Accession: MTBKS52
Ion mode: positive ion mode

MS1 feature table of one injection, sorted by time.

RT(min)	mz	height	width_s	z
15.67	729.719	1.0e1	7	-
15.67	471.371	9.1e0	4	-
15.68	644.613	3.3e1	11	-
15.68	570.594	2.4e1	4	-
15.68	679.684	2.2e1	7	-
15.68	715.209	1.9e1	5	-
15.68	102.135	1.8e1	3	-
15.68	547.498	1.8e1	5	-
15.68	682.640	1.5e1	5	-
15.69	648.644	4.3e1	13	1
15.69	624.647	4.3e1	4	-
15.69	602.574	4.2e1	9	-
15.69	484.412	3.7e1	6	-
15.69	644.620	3.3e1	8	1
15.69	595.606	2.9e1	11	-
15.69	654.599	2.8e1	3	-
15.69	525.520	2.7e1	6	-
15.69	494.472	2.5e1	4	-
15.69	429.410	2.4e1	3	-
15.69	561.516	2.3e1	12	-
15.69	489.351	1.3e1	6	-
15.69	635.631	3.5e1	6	-
15.69	619.594	2.8e1	6	-
15.69	676.676	2.8e1	4	-
15.69	589.552	2.5e1	6	-
15.69	656.630	2.1e1	4	-
15.69	286.913	1.3e1	5	-
15.69	483.472	1.1e1	4	-
15.69	712.701	1.1e1	4	-
15.70	690.701	2.3e1	5	-
15.70	110.019	2.2e1	16	-
15.70	707.502	1.6e1	10	-
15.70	663.494	1.2e1	4	-
15.70	337.274	1.1e1	12	-
15.70	124.965	8.9e0	5	-
15.71	534.507	4.9e1	12	-
15.71	510.506	4.0e1	11	-
15.71	628.588	3.0e1	7	-
15.71	245.888	2.9e1	5	-
15.71	927.238	2.0e1	5	-
15.71	518.466	1.9e1	12	-
15.71	112.088	1.5e1	12	-
15.71	744.713	1.2e1	5	-
15.72	609.619	3.8e1	19	-
15.72	548.528	3.4e1	4	-
15.72	165.994	2.3e1	10	-
15.72	703.686	1.5e1	4	-
15.72	137.965	1.4e1	6	-
15.73	593.579	4.2e1	10	-
15.73	633.619	2.9e1	21	-
15.73	546.501	2.5e1	3	-
15.73	103.959	2.4e1	6	-
15.73	461.397	8.5e0	4	-
15.74	536.526	5.4e1	19	-
15.74	590.572	4.9e1	5	-
15.74	569.593	2.6e1	5	-
15.74	101.014	2.4e1	4	-
15.74	530.476	1.9e1	6	-
15.75	526.530	3.9e1	5	-
15.75	660.651	3.7e1	6	-
15.75	407.341	3.0e1	2	-
15.75	658.639	2.8e1	9	-
15.75	142.994	2.7e1	16	-
15.75	217.108	1.4e1	11	-
15.75	443.339	1.3e1	4	-
15.75	486.262	1.2e1	9	-
15.75	454.444	1.0e1	3	-
15.75	618.607	4.7e1	4	-
15.75	650.657	3.6e1	8	-
15.75	498.501	2.7e1	12	-
15.75	110.022	2.2e1	6	-
15.75	507.281	1.9e1	4	-
15.75	113.969	1.6e1	6	-
15.76	623.633	2.5e1	5	-
15.76	649.649	2.5e1	4	-
15.76	112.091	1.9e1	3	-
15.77	576.557	5.2e1	16	-
15.77	606.600	5.0e1	9	-
15.77	582.588	4.5e1	8	-
15.77	524.526	4.2e1	6	-
15.77	932.640	3.8e1	9	1
15.77	595.599	3.0e1	3	-
15.77	532.483	2.7e1	5	-
15.77	541.558	2.6e1	14	-
15.77	542.569	2.3e1	7	-
15.77	601.539	1.9e1	4	-
15.77	633.460	1.4e1	4	-
15.77	499.519	9.3e0	4	-
15.78	182.968	4.2e1	27	-
15.78	938.586	3.7e1	10	-
15.78	629.567	2.4e1	5	-
15.78	597.625	2.3e1	5	-
15.78	514.538	2.0e1	17	-
15.78	691.695	1.9e1	3	-
15.78	584.618	1.8e1	6	-
15.78	671.624	1.7e1	4	-
15.78	598.515	1.5e1	4	-
15.78	657.606	1.1e1	6	-
15.79	602.566	4.6e1	14	-
15.79	339.347	2.7e1	13	-
15.79	509.496	1.5e1	4	-
15.79	742.715	1.5e1	4	-
15.79	507.462	1.5e1	3	-
15.79	491.431	9.4e0	5	-
15.80	554.570	5.3e1	15	-
15.80	674.666	3.8e1	10	-
15.80	510.512	3.8e1	5	-
15.80	577.552	3.4e1	18	-
15.80	621.610	3.1e1	5	-
15.80	145.956	3.0e1	14	-
15.80	102.133	1.9e1	4	-
15.80	559.495	1.6e1	6	-
15.80	517.449	1.4e1	6	-
15.80	158.966	1.3e1	3	-
15.80	241.892	1.1e1	6	-
15.80	636.642	5.1e1	23	-
15.80	562.534	4.9e1	8	-
15.80	614.563	3.4e1	7	-
15.80	598.614	2.4e1	4	-
15.80	453.794	1.7e1	5	-
15.81	610.635	4.8e1	6	-
15.81	548.519	4.3e1	6	-
15.81	560.518	3.7e1	10	-
15.81	637.646	3.7e1	3	-
15.81	607.596	3.2e1	15	-
15.81	354.202	2.9e1	4	-
15.81	928.261	1.9e1	5	-
15.81	575.395	1.4e1	4	-
15.81	335.287	1.4e1	6	-
15.81	571.485	1.2e1	7	-
15.81	105.957	1.1e1	21	-
15.82	616.585	3.9e1	22	-
15.82	508.490	3.9e1	8	-
15.82	660.644	3.8e1	15	1
15.82	525.521	2.4e1	4	-
15.82	401.291	2.0e1	5	-
15.82	170.101	1.3e1	4	-
15.83	607.606	3.5e1	11	-
15.83	589.551	3.5e1	4	-
15.83	520.491	2.4e1	11	-
15.83	645.606	2.4e1	4	-
15.83	584.630	2.0e1	3	-
15.83	679.684	1.9e1	4	-
15.83	716.706	1.6e1	5	-
15.83	599.521	1.6e1	4	-
15.84	522.508	4.7e1	6	-
15.84	384.354	3.7e1	6	-
15.84	684.644	2.6e1	3	-
15.84	535.506	2.5e1	10	-
15.84	715.196	2.3e1	5	-
15.84	927.249	2.1e1	6	1
15.84	639.656	2.1e1	5	-
15.84	570.490	1.9e1	3	-
15.85	582.598	5.1e1	4	-
15.85	630.601	4.3e1	12	-
15.85	623.615	3.6e1	4	-
15.85	619.599	3.6e1	7	-
15.85	649.638	2.7e1	7	-
15.85	586.544	2.6e1	6	-
15.85	615.573	2.4e1	7	-
15.85	149.027	1.8e1	2	-
15.85	429.328	1.6e1	5	-
15.85	489.342	1.2e1	3	-
15.86	604.580	5.2e1	5	-
15.86	631.591	2.7e1	10	-
15.86	617.587	2.6e1	6	-
15.86	591.566	4.4e1	3	-
15.86	658.624	4.2e1	9	-
15.86	544.493	2.3e1	4	-
15.86	112.089	2.2e1	4	-
15.86	313.242	1.7e1	5	-
15.86	492.457	8.5e0	4	-
15.87	647.629	2.6e1	8	-
15.87	575.538	2.5e1	3	-
15.88	621.603	3.2e1	4	-
15.88	563.541	3.0e1	2	-
15.88	675.661	1.5e1	5	-
15.89	534.504	3.9e1	16	-
15.89	572.522	3.2e1	7	-
15.89	690.690	3.1e1	14	-
15.89	686.661	2.7e1	4	-
15.89	508.484	2.7e1	13	-
15.89	684.626	2.6e1	4	-
15.89	558.503	2.6e1	13	-
15.89	653.562	1.9e1	4	-
15.89	124.092	1.3e1	6	-
15.89	504.457	1.0e1	6	-
15.89	409.369	9.1e0	6	-
15.90	640.600	2.6e1	3	-
15.90	102.129	2.0e1	14	-
15.90	355.283	1.1e1	3	-
15.90	618.435	1.0e1	4	-
15.91	540.551	5.2e1	41	-
15.91	616.588	3.9e1	5	-
15.91	642.591	2.9e1	6	-
15.91	645.617	2.2e1	4	-
15.91	689.677	1.8e1	9	-
15.91	598.526	1.8e1	5	-
15.91	250.180	1.3e1	10	-
15.91	533.501	1.1e1	5	-
15.91	458.471	9.1e0	5	-
15.91	548.520	4.4e1	3	-
15.91	583.600	2.4e1	7	-
15.91	561.522	2.4e1	3	-
15.91	487.365	1.5e1	5	-
15.92	141.988	4.0e1	9	-
15.92	539.540	3.5e1	6	-
15.92	623.629	3.5e1	16	-
15.92	494.470	2.3e1	8	-
15.92	719.712	1.7e1	4	-
15.92	497.487	1.3e1	7	-
15.93	605.587	3.6e1	23	-
15.93	609.612	3.2e1	5	-
15.93	670.635	2.5e1	4	-
15.93	675.670	2.1e1	6	-
15.94	650.661	5.4e1	18	-
15.94	600.543	4.2e1	8	-
15.94	595.601	3.3e1	5	-
15.94	670.621	2.8e1	5	-
15.94	509.486	2.0e1	7	-
15.94	697.632	1.6e1	9	-
15.94	453.783	1.2e1	4	-
15.94	500.518	1.0e1	5	-
15.95	537.520	3.0e1	13	-
15.95	937.604	1.6e1	5	-
15.95	273.169	1.0e1	5	-
15.95	686.535	8.8e0	5	-
15.96	576.557	5.2e1	7	-
15.96	624.643	4.4e1	12	-
15.96	589.553	2.5e1	6	-
15.96	657.617	2.0e1	5	-
15.96	470.474	1.6e1	6	-
15.96	136.025	1.4e1	14	-
15.97	581.580	4.1e1	6	-
15.97	146.983	3.5e1	13	-
15.97	652.674	3.4e1	3	-
15.97	520.481	2.3e1	3	-
15.97	659.634	2.2e1	5	-
15.97	570.603	2.0e1	7	-
15.97	538.535	5.4e1	13	-
15.97	576.551	4.9e1	11	-
15.97	616.575	4.7e1	8	-
15.97	630.593	4.5e1	13	-
15.97	565.546	4.1e1	5	-
15.97	603.562	2.7e1	7	-
15.97	357.269	2.4e1	4	-
15.97	541.563	2.2e1	7	-
15.97	629.586	2.2e1	3	-
15.98	610.620	4.3e1	5	-
15.98	285.308	3.2e1	4	-
15.98	561.510	2.8e1	15	-
15.98	508.495	2.7e1	12	-
15.99	574.536	3.9e1	5	-
15.99	577.545	3.6e1	5	-
15.99	676.674	3.3e1	3	-
15.99	927.243	2.3e1	8	1
15.99	498.509	2.2e1	10	-
15.99	521.490	2.1e1	4	-
15.99	380.342	1.1e1	5	-
16.00	524.525	4.8e1	13	-
16.00	617.422	4.8e1	3	-
16.00	660.645	4.7e1	4	-
16.00	619.592	4.4e1	5	-
16.00	569.593	3.1e1	14	-
16.00	617.578	2.9e1	7	-
16.00	547.486	2.0e1	4	-
16.00	528.557	2.0e1	7	-
16.00	685.647	2.0e1	4	-
16.00	615.411	1.9e1	6	-
16.00	687.666	1.7e1	5	-
16.00	245.888	1.5e1	6	-
16.00	513.519	1.0e1	3	-
16.01	644.599	3.9e1	3	-
16.01	605.576	3.7e1	8	-
16.01	642.593	3.1e1	3	-
16.01	637.635	3.1e1	5	-
16.01	429.321	2.2e1	6	-
16.01	559.511	1.9e1	4	-
16.01	667.600	1.6e1	4	-
16.01	142.996	1.6e1	5	-
16.01	484.493	1.6e1	6	-
16.01	544.480	1.5e1	6	-
16.02	536.521	4.4e1	29	-
16.02	635.620	3.1e1	5	-
16.02	688.675	3.0e1	7	-
16.02	223.994	2.6e1	6	-
16.02	506.477	1.9e1	7	-
16.02	181.124	1.6e1	3	-
16.02	646.634	5.0e1	12	-
16.02	591.569	3.9e1	10	-
16.02	548.525	3.8e1	2	-
16.02	661.640	2.7e1	9	-
16.02	700.687	2.2e1	4	-
16.02	597.611	2.1e1	4	-
16.02	718.722	1.9e1	9	-
16.02	250.177	1.5e1	4	-
16.03	614.567	3.9e1	10	-
16.03	563.546	3.3e1	6	-
16.03	539.545	3.1e1	5	-
16.03	672.648	2.6e1	7	-
16.03	561.520	2.5e1	6	-
16.03	665.444	2.5e1	3	-
16.03	535.503	2.4e1	5	-
16.03	511.499	1.9e1	5	-
16.03	545.479	1.4e1	6	-
16.03	938.572	1.1e1	3	-
16.04	662.664	4.1e1	8	-
16.04	586.527	2.8e1	8	-
16.04	583.594	2.2e1	6	-
16.04	575.545	2.1e1	9	-
16.05	596.605	5.2e1	17	-
16.05	538.543	4.6e1	3	-
16.05	593.574	4.4e1	7	-
16.05	589.544	3.2e1	5	-
16.05	927.248	2.4e1	15	-
16.05	659.614	2.4e1	5	-
16.05	685.636	1.9e1	4	-
16.05	744.707	1.3e1	9	-
16.06	146.987	3.3e1	7	-
16.06	548.516	3.3e1	3	-
16.06	145.958	2.5e1	7	-
16.06	112.087	1.9e1	7	-
16.06	142.991	1.6e1	4	-
16.06	380.336	1.2e1	7	-
16.07	588.552	4.6e1	14	-
16.07	551.551	3.8e1	3	-
16.07	547.499	2.6e1	4	-
16.07	661.654	2.1e1	6	-
16.07	715.195	1.6e1	5	-
16.07	124.091	1.2e1	5	-
16.08	567.575	3.8e1	5	-
16.08	628.578	3.7e1	4	-
16.08	496.482	3.5e1	10	-
16.08	631.598	3.5e1	6	-
16.08	601.552	2.3e1	3	-
16.08	673.654	2.0e1	5	-
16.08	101.505	1.7e1	4	-
16.08	533.368	1.3e1	4	-
16.08	740.692	1.2e1	4	-
16.08	597.499	1.2e1	14	-
16.08	124.087	1.1e1	6	-
16.08	141.984	3.5e1	3	-
16.08	611.631	2.4e1	7	-
16.08	665.687	2.1e1	5	-
16.08	742.681	1.6e1	5	-
16.08	667.694	1.2e1	4	-
16.08	147.936	1.1e1	6	-
16.09	678.679	4.4e1	9	-
16.09	579.564	4.3e1	22	-
16.09	565.547	3.4e1	4	-
16.09	656.622	2.9e1	7	-
16.09	600.538	2.3e1	6	-
16.09	657.616	2.3e1	7	-
16.09	478.441	1.4e1	4	-
16.10	616.586	4.2e1	7	-
16.10	617.580	3.5e1	9	-
16.10	508.497	2.9e1	5	-
16.10	589.553	2.8e1	4	-
16.10	615.558	2.6e1	7	-
16.10	705.705	2.4e1	7	-
16.10	584.489	1.7e1	3	-
16.10	102.094	1.2e1	4	-
16.11	526.541	3.0e1	7	1
16.11	663.667	2.8e1	4	-
16.11	712.660	1.8e1	9	-
16.11	142.995	1.5e1	3	-
16.11	664.476	1.3e1	4	-
16.11	790.602	1.0e1	3	-
16.12	581.583	5.3e1	5	-
16.12	146.982	3.3e1	4	-
16.12	669.628	1.8e1	4	-
16.12	533.484	1.7e1	11	-
16.12	717.695	1.5e1	4	-
16.12	101.012	1.2e1	5	-
16.12	250.180	1.2e1	11	-
16.12	115.969	1.0e1	3	-
16.13	646.633	4.7e1	4	-
16.13	574.538	4.5e1	8	-
16.13	674.655	4.4e1	20	-
16.13	549.521	2.7e1	8	-
16.13	689.666	2.4e1	5	-
16.13	438.399	1.2e1	3	-
16.13	650.668	5.0e1	2	-
16.13	603.561	4.5e1	6	-
16.13	670.624	3.6e1	9	-
16.13	539.532	2.8e1	9	-
16.13	103.959	2.6e1	30	-
16.13	702.694	2.6e1	5	-
16.13	600.418	1.9e1	5	-
16.13	399.319	1.7e1	4	-
16.13	707.492	1.4e1	7	-
16.14	614.559	3.8e1	4	-
16.14	587.524	3.0e1	5	-
16.14	525.525	2.5e1	6	-
16.14	599.532	2.4e1	4	-
16.14	601.534	2.4e1	3	-
16.14	445.325	2.2e1	7	-
16.14	506.467	1.9e1	5	-
16.14	696.650	1.5e1	7	-
16.15	676.664	3.4e1	8	-
